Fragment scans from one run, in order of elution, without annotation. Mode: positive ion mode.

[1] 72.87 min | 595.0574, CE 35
307.1188:3 343.0123:100 360.0977:3 360.7118:7

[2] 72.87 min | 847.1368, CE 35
342.7169:6 594.0650:100 595.1166:71 596.1846:19 598.2478:6 614.2513:6 624.9259:6 709.7490:7 720.5888:11 828.7964:27

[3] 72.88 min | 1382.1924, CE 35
898.8928:51 1129.7701:62 1339.1046:100

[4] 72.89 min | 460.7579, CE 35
253.2910:12 290.9629:12 397.1892:44 398.1653:12 414.4785:14 415.2428:40 417.2729:30 425.1759:24 442.3593:72 443.2545:100

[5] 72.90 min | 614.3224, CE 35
253.1106:47 325.0498:61 362.0551:100 487.0751:66 512.0258:45 554.4727:50 567.8582:74 568.7570:90 578.9163:46 595.6636:96

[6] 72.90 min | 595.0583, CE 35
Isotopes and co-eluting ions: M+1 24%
307.0897:3 341.0075:2 342.2338:7 343.0837:100 383.8443:1

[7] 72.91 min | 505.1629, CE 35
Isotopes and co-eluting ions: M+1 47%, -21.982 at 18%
253.1843:100 254.2359:77 415.0947:20 447.9323:24 459.3280:31 460.3044:25 482.0862:20 487.3937:80 488.2658:28 490.7298:27

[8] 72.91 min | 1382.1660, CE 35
898.1158:100 976.4734:68

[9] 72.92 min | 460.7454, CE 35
359.2283:18 393.3058:16 397.3551:46 398.3274:26 415.4120:22 417.2736:23 419.3736:24 432.4883:19 442.1620:66 443.0557:100

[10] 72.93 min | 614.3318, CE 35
487.7282:66 553.3923:30 568.0109:88 570.9360:21 581.6199:24 586.4794:31 590.9448:26 595.5325:100 596.4458:61 600.1203:30

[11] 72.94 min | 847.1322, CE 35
253.1383:3 594.1425:43 595.0870:100 596.1708:25 704.5335:3 720.0808:7 720.7891:3 721.6035:2 829.8060:3 837.9553:2

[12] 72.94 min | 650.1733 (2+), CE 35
398.0215:10 524.2378:100 604.0713:1

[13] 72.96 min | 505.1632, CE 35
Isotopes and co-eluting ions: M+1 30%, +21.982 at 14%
253.0884:100 254.1514:84 395.3421:10 447.4579:20 448.3260:12 455.5559:14 474.1468:9 477.3574:10 487.4644:48 488.5169:25

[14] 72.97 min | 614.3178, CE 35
349.3622:18 363.2502:22 487.1873:35 488.0942:33 553.3090:17 567.6902:38 568.6637:17 590.5322:31 595.9628:100 596.9135:49

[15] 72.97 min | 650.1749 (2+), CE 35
352.0499:3 398.0048:21 524.0905:100 604.1644:2

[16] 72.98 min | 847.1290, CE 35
342.4225:3 343.1648:2 593.4067:5 594.2151:50 595.1730:100 596.2491:58 699.2321:2 720.2919:3 828.6627:9 830.2486:2

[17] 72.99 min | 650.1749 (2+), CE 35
398.0603:8 524.1883:100

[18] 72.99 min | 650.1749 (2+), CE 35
398.0547:6 399.0649:1 524.3673:100 525.2877:4

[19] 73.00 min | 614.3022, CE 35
253.1884:21 344.0427:17 479.2141:19 488.3185:56 553.6190:24 568.0998:84 595.4195:65 596.2260:100 599.1613:29 603.7973:18

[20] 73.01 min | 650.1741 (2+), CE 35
352.1142:2 398.0433:26 524.1858:100 604.1489:3 631.8011:1

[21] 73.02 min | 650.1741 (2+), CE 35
352.1204:1 398.0480:9 524.1099:100 524.7795:8 604.0511:2

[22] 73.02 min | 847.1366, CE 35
594.0781:15 595.2515:48 596.1561:100 597.1218:83 721.6912:14 722.4458:23 724.9779:3 730.1400:5 829.5048:4 830.8900:11

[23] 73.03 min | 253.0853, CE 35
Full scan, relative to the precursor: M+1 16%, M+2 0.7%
129.0121:7 151.0507:100 152.1012:6 154.9086:4 167.0944:2 197.1539:4 225.1732:9 238.1307:9 239.0694:3 251.2222:2

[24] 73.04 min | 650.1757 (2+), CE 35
308.1160:1 352.0840:3 397.2081:1 398.1111:21 524.1333:100 604.1666:3

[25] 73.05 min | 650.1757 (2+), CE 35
398.1058:5 399.0671:1 524.3404:100 525.2922:1

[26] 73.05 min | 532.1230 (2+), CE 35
406.1097:100 406.7659:5 425.7722:2

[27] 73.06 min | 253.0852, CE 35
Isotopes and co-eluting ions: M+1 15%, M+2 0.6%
128.8981:9 150.9898:100 152.0317:8 166.1728:5 167.0450:3 179.1706:4 197.1728:8 225.1778:12 238.1143:21 239.1948:5

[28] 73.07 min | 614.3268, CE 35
253.1566:44 344.1120:36 361.7445:35 470.4711:32 488.5769:27 567.9531:75 585.6227:31 595.7830:100 596.3906:58 597.2700:55

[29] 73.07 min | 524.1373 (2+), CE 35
398.3073:100 406.7080:2 407.5350:1 411.5128:1 418.2341:2

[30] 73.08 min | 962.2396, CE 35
666.3858:27 692.1625:38 695.3505:65 708.0886:29 709.7884:100 710.4759:25 807.8649:21 892.3458:21 917.3088:31 943.3644:56

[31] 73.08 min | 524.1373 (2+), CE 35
398.4058:100 399.2929:2 406.7967:1 407.6584:1 412.5085:1 418.5015:3

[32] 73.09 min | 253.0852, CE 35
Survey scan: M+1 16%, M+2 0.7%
102.9372:3 107.0458:3 123.1343:3 129.0877:6 129.9042:3 150.9771:100 152.0650:17 179.1302:8 197.1109:6 238.2583:10

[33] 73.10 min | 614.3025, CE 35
253.0149:51 343.9850:24 351.2604:19 361.8433:18 487.5826:52 568.0521:38 571.1026:20 596.1218:100 597.0845:26 604.5075:14

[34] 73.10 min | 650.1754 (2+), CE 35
398.0712:6 399.0646:1 524.3184:100 525.1124:1

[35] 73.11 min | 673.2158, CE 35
280.2345:44 326.7327:51 421.2319:97 627.0010:80 644.1169:46 649.8652:65 654.6031:100 655.4877:86 656.3549:70 665.1653:43

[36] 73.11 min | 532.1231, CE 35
406.1233:100 406.7467:7 426.0612:1

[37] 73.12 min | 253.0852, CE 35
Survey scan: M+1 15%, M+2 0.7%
102.8675:3 129.0674:21 150.9688:100 152.0623:27 153.9488:3 167.1318:4 197.1198:10 225.2580:11 238.1490:14 239.1494:9

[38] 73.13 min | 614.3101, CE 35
253.0949:66 344.1125:69 361.1725:56 362.0862:65 486.9011:47 487.7476:74 568.2510:47 586.1292:34 595.6633:100 596.3275:57

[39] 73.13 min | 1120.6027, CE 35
616.2776:18 667.0941:33 990.0842:100 1020.4813:22

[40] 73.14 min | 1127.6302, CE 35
385.1068:29 875.7329:42 1001.2908:62 1033.8110:34 1069.0383:42 1081.7968:21 1083.8213:19 1109.3691:100 1110.5140:17

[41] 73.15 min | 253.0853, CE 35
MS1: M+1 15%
129.1111:14 129.9892:7 151.0773:100 152.0433:27 167.1258:7 167.9144:4 183.1502:5 184.9920:5 226.0888:4 238.1363:20

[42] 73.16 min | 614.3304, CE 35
253.1192:31 344.0702:32 361.0913:19 362.0488:30 567.5059:38 568.2302:66 595.4655:29 596.0767:100 596.9576:40 599.1323:19

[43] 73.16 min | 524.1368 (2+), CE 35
398.4025:100 406.4860:1 407.2994:1 418.3698:2

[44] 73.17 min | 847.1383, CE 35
343.0502:3 559.5588:1 594.0765:24 595.0585:100 596.1192:35 633.8187:2 711.4947:1 721.0123:5 819.4326:1 828.4460:1

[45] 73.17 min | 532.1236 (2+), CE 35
253.0599:1 406.1135:100 406.7157:3 426.0152:2

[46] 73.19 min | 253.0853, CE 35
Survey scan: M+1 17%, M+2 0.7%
129.0215:10 130.0514:14 150.9726:100 152.0116:98 153.0520:22 197.1697:5 198.1023:9 226.1603:14 239.0820:38 240.1913:8

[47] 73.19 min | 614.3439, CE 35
253.2287:30 316.1708:22 343.9938:18 360.9824:25 361.9916:56 567.9660:59 586.2375:18 590.4903:19 595.5807:40 596.2585:100

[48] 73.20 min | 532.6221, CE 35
406.3403:100 407.2188:4 425.8556:1

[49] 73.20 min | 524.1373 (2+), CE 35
398.3647:100 399.2932:4 406.3903:1 407.0732:1 407.9402:1 408.9233:1 410.7994:1 418.3867:3

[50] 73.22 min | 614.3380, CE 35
253.1175:24 344.1119:22 361.9965:52 487.9918:47 508.5280:19 567.6438:16 568.3559:27 586.1672:32 596.1014:100 599.2117:20

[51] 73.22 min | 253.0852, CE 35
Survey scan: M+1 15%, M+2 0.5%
128.8619:7 129.9328:17 150.9595:100 151.9608:91 153.0327:26 186.1343:11 197.9349:8 226.1101:33 239.1627:21 240.2342:10

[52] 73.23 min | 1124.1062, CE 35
853.4989:22 871.4773:37 873.2362:71 892.3486:56 965.9132:53 1045.8843:100 1076.3756:29 1077.7388:20 1105.0865:60 1114.7786:29

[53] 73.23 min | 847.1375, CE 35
343.1627:3 594.0436:27 595.1461:100 596.1890:29 720.5706:9 740.0745:3 815.0627:1 825.0639:3 826.3267:1 838.1627:1

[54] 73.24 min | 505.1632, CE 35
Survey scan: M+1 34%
253.1320:100 309.1569:1 407.4106:1 417.2812:2 421.2614:1 446.6735:2 447.4853:1 487.0339:5 487.6784:3

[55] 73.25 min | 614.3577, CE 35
253.1978:19 344.0374:54 362.1485:28 456.4477:15 514.6276:25 567.8563:19 586.1131:19 590.6849:21 596.2708:100 597.2514:50

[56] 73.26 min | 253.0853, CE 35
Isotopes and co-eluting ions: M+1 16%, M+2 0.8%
129.1561:15 130.0799:4 150.9956:97 151.9759:100 153.0239:27 180.2131:7 198.0833:12 226.0606:7 239.0887:24 240.1391:13

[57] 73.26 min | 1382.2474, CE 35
1117.6067:100

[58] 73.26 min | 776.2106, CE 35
505.9341:27 523.5588:50 524.4387:22 591.5828:17 631.1713:18 650.1885:100 698.2061:19 729.7089:25 730.4853:22 757.9252:37

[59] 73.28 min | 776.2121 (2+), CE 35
252.9213:46 267.0928:52 504.9896:49 524.0150:41 729.3592:62 741.0364:63 742.3662:89 743.9614:84 757.3353:100 758.1190:100

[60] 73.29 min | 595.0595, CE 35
307.1988:3 341.1167:2 343.0270:100 359.8204:2

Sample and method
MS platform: LTQ-FT (Thermo Fisher Scientific)
Run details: blank or medium control
Title: LC-MS analysis of parsley
Repository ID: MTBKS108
